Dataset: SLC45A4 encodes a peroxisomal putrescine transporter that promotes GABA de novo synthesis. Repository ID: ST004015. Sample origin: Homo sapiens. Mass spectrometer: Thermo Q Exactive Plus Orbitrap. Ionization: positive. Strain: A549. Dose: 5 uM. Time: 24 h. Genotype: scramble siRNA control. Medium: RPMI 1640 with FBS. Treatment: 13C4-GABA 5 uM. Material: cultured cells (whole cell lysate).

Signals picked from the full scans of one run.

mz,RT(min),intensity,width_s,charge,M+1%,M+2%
172.979,6.62,4.5e6,13,1,5,-
90.977,6.62,3.8e6,13,-,-,-
375.965,6.62,1.1e6,15,1,27,-
732.495,6.62,1.0e6,6,-,-,-
301.140,6.62,5.9e5,14,1,18,-
638.512,6.62,5.8e5,7,-,-,-
609.992,6.62,5.6e5,6,-,-,-
524.952,6.62,5.4e5,13,-,-,-
802.517,6.62,5.0e5,5,-,-,-
556.008,6.62,5.0e5,6,2,49,-
761.516,6.62,4.9e5,6,-,-,-
597.510,6.62,4.8e5,5,-,-,-
855.498,6.62,4.5e5,6,-,-,-
254.982,6.63,1.5e7,12,-,-,-
620.970,6.63,8.6e6,11,-,-,-
418.988,6.63,4.5e6,10,-,-,-
582.994,6.63,2.1e6,8,1,16,-
720.013,6.63,1.6e6,5,-,-,-
165.013,6.63,1.2e6,13,-,-,-
744.475,6.63,7.4e5,9,-,-,-
814.498,6.63,6.5e5,6,-,-,-
631.003,6.63,3.7e5,7,-,-,-
754.006,6.63,3.5e5,4,-,-,-
240.967,6.63,3.4e5,9,-,-,-
806.988,6.63,3.1e5,6,2,61,-
526.987,6.63,7.3e6,9,-,-,-
598.012,6.63,4.5e6,9,1,24,-
680.015,6.63,3.1e6,8,1,25,-
500.991,6.63,2.9e6,9,-,-,-
731.993,6.63,2.4e6,7,-,-,-
948.981,6.63,1.8e6,9,-,-,-
813.996,6.63,1.4e6,6,-,-,-
539.469,6.63,9.7e5,11,-,-,-
662.473,6.63,9.0e5,9,-,-,-
746.999,6.63,9.0e5,8,-,-,-
580.470,6.63,8.6e5,10,2,48,-
907.980,6.63,8.2e5,6,-,-,-
598.988,6.63,8.2e5,12,-,-,-
796.956,6.63,8.0e5,11,-,-,-
773.497,6.63,8.0e5,6,-,-,-
785.477,6.63,7.3e5,7,2,124,-
829.001,6.63,5.9e5,8,-,-,-
683.984,6.63,5.6e5,7,-,-,-
724.985,6.63,5.1e5,7,-,-,-
606.955,6.63,4.9e5,12,-,-,-
691.995,6.63,4.0e5,7,-,-,-
896.500,6.63,3.9e5,6,-,-,-
672.004,6.63,3.8e5,6,-,-,-
527.975,6.63,3.7e5,12,-,-,-
654.964,6.63,3.7e5,8,-,-,-
847.990,6.63,3.1e5,2,-,-,-
538.968,6.64,1.2e7,12,1,11,3
702.973,6.64,7.0e6,10,1,17,-
784.975,6.64,4.8e6,10,1,19,-
926.024,6.64,7.6e5,6,1,29,-
472.996,6.64,6.9e5,13,-,-,-
966.020,6.64,4.6e5,2,-,-,-
572.961,6.64,3.7e5,8,-,-,-
486.486,6.64,3.7e5,7,-,-,-
838.458,6.64,3.7e5,10,-,-,-
146.018,6.64,1.1e7,15,1,5,-
703.474,6.64,8.1e5,9,-,-,-
579.969,6.65,3.0e6,11,-,-,-
527.489,6.65,2.0e6,8,-,-,-
743.974,6.65,1.9e6,9,1,17,-
673.952,6.65,1.4e6,12,-,-,-
228.021,6.65,8.2e5,11,-,-,-
622.975,6.65,3.4e5,11,-,-,-
949.481,6.65,3.0e5,6,2,159,-
516.986,6.65,4.3e6,13,1,14,-
661.972,6.65,2.4e6,10,1,13,-
106.997,6.65,1.4e6,14,-,-,-
837.957,6.65,7.8e5,10,-,-,-
498.467,6.65,7.7e5,10,-,-,-
278.943,6.65,7.0e5,16,-,-,-
105.027,6.65,3.4e5,6,-,-,-
613.963,6.65,3.2e5,7,-,-,-
931.940,6.66,3.2e5,9,-,-,-
755.954,6.67,8.9e5,11,-,-,-
878.959,6.67,6.4e5,9,-,-,-
633.452,6.67,4.5e5,4,-,-,-
227.991,6.67,1.0e6,17,-,-,-
212.972,6.67,6.5e5,17,-,-,-
890.939,6.67,5.6e5,8,-,-,-
497.966,6.68,2.4e6,12,-,-,-
591.950,6.69,1.4e6,12,-,-,-
756.457,6.69,4.9e5,6,-,-,-
510.448,6.69,4.3e5,9,-,-,-
738.914,6.69,3.9e5,5,-,-,-
575.015,6.69,3.3e5,16,-,-,-
374.962,6.69,1.3e7,15,-,-,-
540.947,6.69,1.3e6,16,-,-,-
632.951,6.69,1.2e6,12,-,-,-
622.950,6.69,1.1e6,15,1,16,-
518.965,6.69,1.1e6,16,-,-,-
434.983,6.69,9.9e5,14,-,-,-
564.980,6.69,3.9e5,10,-,-,-
605.981,6.69,3.1e5,3,-,-,-
292.959,6.70,2.0e7,16,1,6,2
226.987,6.70,2.0e7,18,-,-,-
714.953,6.70,1.1e6,11,-,-,-
808.936,6.70,9.1e5,13,-,-,-
144.984,6.70,5.6e5,16,-,-,-
950.957,6.70,3.5e5,13,-,-,-
550.948,6.71,1.2e6,13,-,-,-
644.931,6.71,1.2e6,14,-,-,-
468.946,6.71,6.0e5,8,-,-,-
578.960,6.71,3.8e5,16,-,-,-
868.955,6.71,3.7e5,12,-,-,-
726.934,6.71,1.0e6,9,1,16,-
590.993,6.71,6.0e5,15,-,-,-
509.947,6.72,1.4e6,9,-,-,-
480.926,6.72,8.9e5,7,-,-,-
767.935,6.72,5.7e5,7,-,-,-
697.913,6.72,3.1e5,7,-,-,-
551.450,6.72,3.1e5,13,-,-,-
270.977,6.72,2.1e6,17,-,-,-
786.953,6.72,6.3e5,14,-,-,-
685.933,6.72,6.1e5,9,2,42,-
496.957,6.72,5.9e5,9,-,-,-
603.930,6.72,5.9e5,7,-,-,-
624.929,6.72,4.0e5,8,-,-,-
562.929,6.73,1.0e6,8,-,-,-
414.954,6.73,5.8e5,9,-,-,-
436.962,6.73,3.4e5,12,-,-,-
167.168,6.73,3.3e5,6,-,-,-
704.952,6.73,8.2e5,15,-,-,-
614.953,6.74,3.2e5,9,-,-,-
706.932,6.74,3.0e5,6,-,-,-
398.923,6.74,8.1e5,9,-,-,-
458.944,6.74,8.0e5,11,-,-,-
376.941,6.75,1.6e6,10,-,-,-
521.927,6.75,3.8e5,7,-,-,-
332.951,6.75,1.3e6,10,-,-,-
384.206,6.75,3.4e5,13,-,-,-
128.953,6.76,2.5e7,20,1,1,1
329.006,6.76,1.5e6,21,1,19,-
106.972,6.76,4.9e5,23,-,-,-
272.956,6.76,4.2e5,10,-,-,-
520.944,6.76,4.2e5,8,-,-,-
210.956,6.77,1.9e6,11,-,-,-
542.926,6.77,4.0e5,7,-,-,-
460.923,6.77,3.1e5,8,-,-,-
344.984,6.77,2.7e6,20,-,-,-
426.987,6.78,1.9e6,19,-,-,-
316.920,6.78,1.1e6,8,-,-,-
378.920,6.78,3.4e5,7,-,-,-
250.948,6.78,4.0e6,9,1,5,-
411.009,6.78,9.3e5,19,-,-,-
294.938,6.78,8.2e5,10,-,-,-
274.910,6.78,3.8e5,7,-,-,-
167.168,6.79,4.2e5,8,-,-,-
174.149,6.79,4.5e5,13,1,18,-
234.917,6.80,1.0e6,8,-,-,-
215.125,6.80,6.3e5,19,-,-,-
318.899,6.80,3.8e5,7,-,-,-
365.135,6.80,4.1e5,13,1,27,-
302.973,6.80,3.5e5,10,-,-,-
173.078,6.81,8.7e5,16,-,-,-
261.109,6.81,6.8e5,12,-,-,-
296.917,6.81,4.3e5,7,-,-,-
337.104,6.81,3.1e5,13,-,-,-
166.667,6.82,1.9e6,12,-,-,-
168.946,6.82,1.2e6,9,-,-,-
385.049,6.82,1.2e6,5,1,11,-
409.010,6.83,5.7e5,4,1,10,-
217.104,6.83,5.2e5,16,1,12,-
303.046,6.83,3.5e6,5,1,8,-
467.052,6.83,5.0e5,4,-,-,-
327.007,6.84,1.5e6,6,1,7,-
154.058,6.84,1.3e6,4,1,5,-
136.048,6.84,3.3e5,4,-,-,-
478.323,6.84,3.1e5,14,-,-,-
221.044,6.85,6.4e6,7,-,-,-
383.203,6.85,1.4e6,14,-,-,-
216.116,6.85,3.6e5,7,-,-,-
305.026,6.85,3.6e5,6,-,-,-
139.041,6.86,2.2e7,7,-,-,-
261.036,6.86,1.6e6,7,1,6,-
138.034,6.86,1.2e6,7,-,-,-
284.997,6.86,5.2e5,6,-,-,-
220.037,6.86,3.3e5,7,-,-,-
379.032,6.86,4.5e5,12,1,14,-
222.047,6.86,3.8e5,6,-,-,-
137.028,6.86,3.2e5,7,-,-,-
361.056,6.87,3.2e5,6,-,-,-
179.033,6.87,7.5e5,7,-,-,-
245.005,6.87,6.3e5,7,-,-,-
115.117,6.87,5.9e5,21,-,-,-
337.095,6.87,4.5e5,6,-,-,-
328.987,6.87,3.3e5,7,-,-,-
100.112,6.88,1.0e6,25,1,7,-
140.044,6.88,7.6e5,7,1,13,-
120.070,6.88,5.0e5,9,-,-,-
132.077,6.89,1.6e7,9,1,5,1
255.092,6.89,1.3e6,7,1,8,6
203.223,6.89,1.3e6,22,-,-,-
297.029,6.89,9.6e5,17,1,8,-
239.665,6.89,5.9e5,12,2,24,-
281.052,6.89,4.4e5,17,-,-,-
92.059,6.89,5.6e5,10,-,-,-
91.441,6.89,4.2e5,9,-,-,-
110.027,6.90,1.1e6,9,-,-,-
93.065,6.91,9.1e5,10,-,-,-
91.052,6.91,3.6e5,10,-,-,-
187.191,6.91,3.3e5,22,-,-,-
215.027,6.91,3.2e5,14,-,-,-
95.077,6.92,6.8e7,10,1,3,-
94.071,6.92,3.3e6,10,-,-,-
132.066,6.92,1.4e6,13,1,7,-
114.128,6.92,8.9e5,16,1,8,-
94.080,6.92,7.4e5,10,-,-,-
98.087,6.92,5.3e5,10,-,-,-
256.053,6.93,7.4e5,15,-,-,-
147.168,6.93,3.5e5,22,-,-,-
199.049,6.95,4.7e5,15,-,-,-
146.165,6.96,4.5e6,21,-,-,-
195.624,7.01,1.1e6,14,2,24,-
151.083,7.01,3.2e5,9,-,-,-
195.128,7.04,5.0e6,11,1,7,1
194.122,7.04,7.7e5,11,-,-,-
166.051,7.04,5.7e5,21,-,-,-
154.645,7.04,3.6e5,15,2,22,-
168.154,7.05,1.5e6,16,-,-,-
199.001,7.05,1.2e6,21,1,7,-
140.002,7.07,4.2e6,21,1,4,1
184.045,7.07,8.0e5,23,1,11,-
124.024,7.07,3.6e5,23,1,15,-
200.023,7.07,3.0e6,19,1,7,-
200.996,7.08,4.7e5,22,-,-,-
199.999,7.08,4.4e5,23,-,-,-
98.976,7.08,3.2e5,21,-,-,-
181.028,7.08,1.1e7,21,1,7,1
165.051,7.08,5.2e6,23,1,4,14
241.049,7.08,1.5e6,18,1,9,-
222.054,7.08,6.2e5,17,1,9,-
146.092,7.08,3.6e5,9,-,-,-
225.072,7.09,5.7e5,20,1,10,15
89.108,7.09,1.7e6,23,1,5,-
72.081,7.09,8.9e5,23,1,8,-
158.012,7.10,4.8e5,23,-,-,-
162.112,7.14,2.9e6,9,1,8,-
129.066,7.22,9.9e5,10,1,6,-
120.066,7.27,3.8e5,21,-,-,-
378.248,7.29,8.4e5,339,-,-,-
360.180,7.31,3.6e5,332,-,-,-
122.081,7.44,8.5e5,31,-,-,-
79.044,7.45,2.2e6,13,-,-,-
90.055,7.52,7.3e6,9,1,3,-
86.061,7.75,6.0e5,2,-,-,-
88.070,7.77,4.5e5,2,-,-,-
89.067,7.78,8.2e5,2,-,-,-
84.045,7.82,3.8e5,16,-,-,-
147.076,7.82,4.6e6,14,-,-,-
130.050,7.82,1.3e6,14,-,-,-
152.089,7.82,5.1e5,14,-,-,-
361.221,7.83,5.3e5,337,-,-,-
155.105,7.84,3.5e6,15,1,2,-
90.074,7.84,2.7e6,11,1,3,-
175.077,7.84,2.3e6,12,-,-,-
198.065,7.84,1.2e6,20,1,6,-
177.087,7.84,8.0e5,12,1,15,-
351.159,7.84,4.1e5,11,1,12,-
87.045,7.85,3.0e6,11,1,6,-
169.058,7.85,1.0e6,12,-,-,-
87.064,7.85,6.6e5,14,-,-,-
158.073,7.85,4.9e5,5,1,9,-
191.051,7.85,4.7e5,13,-,-,-
158.060,7.85,3.8e5,5,-,-,-
86.061,7.85,2.8e6,10,-,-,-
154.102,7.86,5.9e7,15,-,-,-
104.071,7.86,1.8e7,10,1,5,-
108.084,7.86,9.8e6,11,-,-,-
153.095,7.86,9.4e6,15,-,-,-
135.072,7.86,3.0e6,15,-,-,-
91.058,7.86,1.5e6,10,-,-,-
107.100,7.86,1.4e6,14,1,5,-
89.067,7.86,1.4e6,7,-,-,-
88.070,7.86,1.0e6,14,-,-,-
107.081,7.86,6.5e5,10,-,-,-
156.106,7.86,4.8e5,14,1,7,-
136.078,7.86,1.3e7,16,1,6,1
212.155,7.86,4.6e5,15,-,-,-
176.083,7.87,1.4e7,12,-,-,-
329.177,7.87,6.3e5,9,1,13,-
88.061,7.87,5.5e5,13,-,-,-
158.073,7.87,4.9e5,8,-,-,-
158.060,7.87,3.7e5,7,-,-,-
192.057,7.87,2.7e6,13,-,-,-
345.143,7.87,3.2e5,15,-,-,-
419.274,7.93,3.8e5,98,-,-,-
146.117,7.96,6.6e5,11,-,-,-
110.057,8.05,7.0e5,19,-,-,-
133.061,8.15,8.1e5,24,-,-,-
258.110,8.36,5.1e5,7,1,9,-
136.078,8.46,4.2e5,3,-,-,-
262.981,8.50,5.1e5,38,1,7,-
180.978,8.50,5.2e5,38,-,-,-
222.005,8.53,8.6e5,40,1,7,-
188.175,8.59,5.5e5,43,-,-,-
268.010,8.80,4.3e5,6,1,8,-
355.042,8.80,3.1e5,4,1,13,-
227.033,8.81,7.4e5,6,1,8,-
192.024,8.81,5.1e5,5,1,5,-
333.060,8.82,5.8e5,4,1,11,-
148.060,8.84,2.7e7,7,1,6,1
130.050,8.84,2.9e6,8,-,-,-
84.045,8.84,1.6e6,7,1,5,-
102.055,8.84,6.3e5,8,1,5,-
493.090,8.85,4.3e5,5,1,18,-
653.120,8.88,4.9e5,8,1,26,-
345.083,8.90,6.7e5,7,-,-,-
122.081,8.90,6.7e5,145,1,5,-
308.090,8.91,4.9e7,7,1,11,4
330.072,8.91,8.4e6,8,1,11,4
306.075,8.91,1.4e6,7,1,11,-
346.046,8.91,1.2e6,6,1,11,11
615.174,8.91,1.1e6,6,1,27,9
323.101,8.91,1.0e6,6,1,10,-
144.982,8.91,8.9e5,13,1,5,47
366.143,8.91,7.2e5,6,1,12,4
637.157,8.91,5.9e5,7,1,28,13
177.033,8.92,4.5e5,7,-,-,-
346.037,8.94,6.3e5,12,1,13,5
406.058,8.94,4.6e5,11,1,14,-
222.055,8.99,5.1e5,68,-,-,-
391.233,8.99,4.9e5,10,-,-,-
352.054,8.99,4.4e5,18,1,10,-
134.045,9.00,4.3e5,17,-,-,-
241.049,9.19,1.1e6,64,-,-,-
158.012,9.23,7.3e5,70,-,-,-
140.002,9.24,3.5e6,71,1,5,1
200.023,9.24,2.3e6,64,-,-,-
338.967,9.24,3.3e5,24,1,9,-
222.005,9.24,1.1e6,39,-,-,-
180.978,9.24,6.6e5,36,-,-,-
98.976,9.25,3.2e5,66,-,-,-
146.165,9.30,2.1e6,71,-,-,-
262.981,9.33,8.9e5,40,1,7,-
142.938,9.55,3.0e5,18,-,-,-
257.932,9.61,3.9e5,16,-,-,-
608.088,9.70,6.0e5,7,1,20,5
406.279,9.75,7.3e5,98,-,-,-
664.115,9.79,1.7e6,8,1,25,5
686.097,9.79,3.7e5,8,1,25,6
136.062,9.81,1.3e6,10,1,5,-
156.077,9.81,3.4e5,32,1,8,-
123.055,9.83,1.2e6,18,1,6,-
327.079,9.91,3.5e5,7,1,13,-
305.097,9.93,8.6e5,7,1,12,-
212.043,9.98,8.4e5,8,-,-,-
584.088,10.01,3.1e5,10,1,18,-
128.954,10.32,6.9e5,75,-,-,-
259.960,10.88,3.5e5,86,-,-,-
142.948,10.92,1.0e6,304,-,-,-
218.984,10.92,3.1e5,72,-,-,-
262.906,11.00,3.8e5,71,-,-,-
598.067,11.16,4.3e5,9,1,18,6
322.076,11.20,3.1e6,10,1,12,2
344.058,11.20,1.4e6,10,1,14,-
419.274,11.50,3.4e5,162,1,23,-
180.161,11.56,1.2e6,37,1,6,-
508.002,11.56,7.7e5,21,1,11,3
196.189,11.56,4.9e5,36,-,-,-
136.062,11.74,6.6e5,164,-,-,-
194.133,11.87,3.2e5,30,-,-,-
206.055,11.91,7.0e5,33,-,-,-
184.073,11.92,8.1e6,31,-,-,-
193.130,11.92,6.0e6,31,-,-,-
185.076,11.94,4.3e5,30,1,14,-
215.111,11.94,5.2e5,34,-,-,-
129.158,11.94,4.8e5,39,-,-,-
111.148,11.94,3.5e5,36,-,-,-
120.102,11.98,6.5e5,40,1,6,-
102.092,11.98,4.6e5,42,-,-,-
175.119,12.04,2.9e6,29,1,7,-
118.086,12.10,3.7e5,113,-,-,-
122.108,12.53,4.8e5,36,-,-,-
139.135,12.53,1.3e6,35,1,6,-
155.163,12.77,6.1e5,18,1,7,-
180.978,13.05,4.5e5,79,1,5,-
161.128,13.41,3.2e5,14,1,9,-
262.981,15.65,8.3e5,142,-,-,-
146.165,15.72,1.6e6,24,1,8,-
164.930,16.03,6.6e5,364,-,-,-
186.995,17.84,3.2e5,210,-,-,-
115.123,18.55,5.9e5,50,1,7,-
111.092,18.57,6.2e5,52,1,7,-
406.279,18.85,9.5e5,89,-,-,-
130.159,19.46,6.9e5,96,1,10,-
102.128,20.66,5.3e5,76,-,-,-
88.113,21.21,6.6e5,48,-,-,-
